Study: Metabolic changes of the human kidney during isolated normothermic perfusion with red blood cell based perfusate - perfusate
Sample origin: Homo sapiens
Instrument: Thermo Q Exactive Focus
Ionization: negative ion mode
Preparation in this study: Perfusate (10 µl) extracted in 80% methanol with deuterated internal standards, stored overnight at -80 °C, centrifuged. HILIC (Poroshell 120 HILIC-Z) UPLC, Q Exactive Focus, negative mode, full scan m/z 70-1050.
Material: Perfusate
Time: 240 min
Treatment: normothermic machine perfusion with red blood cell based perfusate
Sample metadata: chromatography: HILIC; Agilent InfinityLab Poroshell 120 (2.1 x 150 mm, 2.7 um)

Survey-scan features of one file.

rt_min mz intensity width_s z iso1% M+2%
12.96 121.029 4.4e5 17 - - -
12.97 147.030 3.1e5 19 - - -
12.99 357.103 4.7e5 12 1 13 -
12.99 289.104 2.9e5 7 1 15 -
13.01 165.019 2.2e6 38 - - -
13.02 288.072 1.9e6 10 1 14 2
13.03 191.019 4.1e6 26 1 9 -
13.06 291.083 8.0e5 10 1 12 -
13.07 78.958 3.4e5 7 - - -
13.07 121.031 4.3e5 24 - - -
13.09 174.895 2.9e5 9 - - -
13.11 78.959 3.0e5 8 - - -
13.12 78.958 3.2e5 3 - - -
13.13 96.969 4.4e5 194 - - -
13.19 78.958 3.2e5 5 - - -
13.24 78.958 3.1e5 7 - - -
13.31 121.031 4.5e5 13 - - -
13.32 350.920 8.0e6 161 - - -
13.32 462.042 8.5e5 268 - - -
13.37 78.958 2.9e5 8 - - -
15.56 392.876 3.8e5 309 - - -
15.85 92.034 5.2e5 390 - - -
15.94 131.082 5.4e5 24 1 6 -
15.94 173.104 4.2e5 22 - - -
16.00 184.136 1.3e6 22 1 6 -
16.26 145.098 2.6e6 26 - - -
16.48 173.009 8.2e5 384 - - -
17.72 121.031 6.8e5 442 - - -
18.10 119.035 1.9e7 806 - - -
18.45 274.882 3.2e6 348 - - -
18.45 275.882 3.4e5 307 - - -
18.47 120.038 9.2e5 491 - - -
18.50 156.001 4.3e5 559 - - -
18.62 227.005 1.1e6 370 - - -
18.66 166.983 2.2e6 424 - - -
18.71 112.985 5.7e5 556 - - -
18.73 312.900 4.1e5 62 - - -
18.79 155.002 8.2e6 613 - - -
18.82 234.923 2.5e6 73 - - -
18.85 252.934 2.1e6 73 - - -
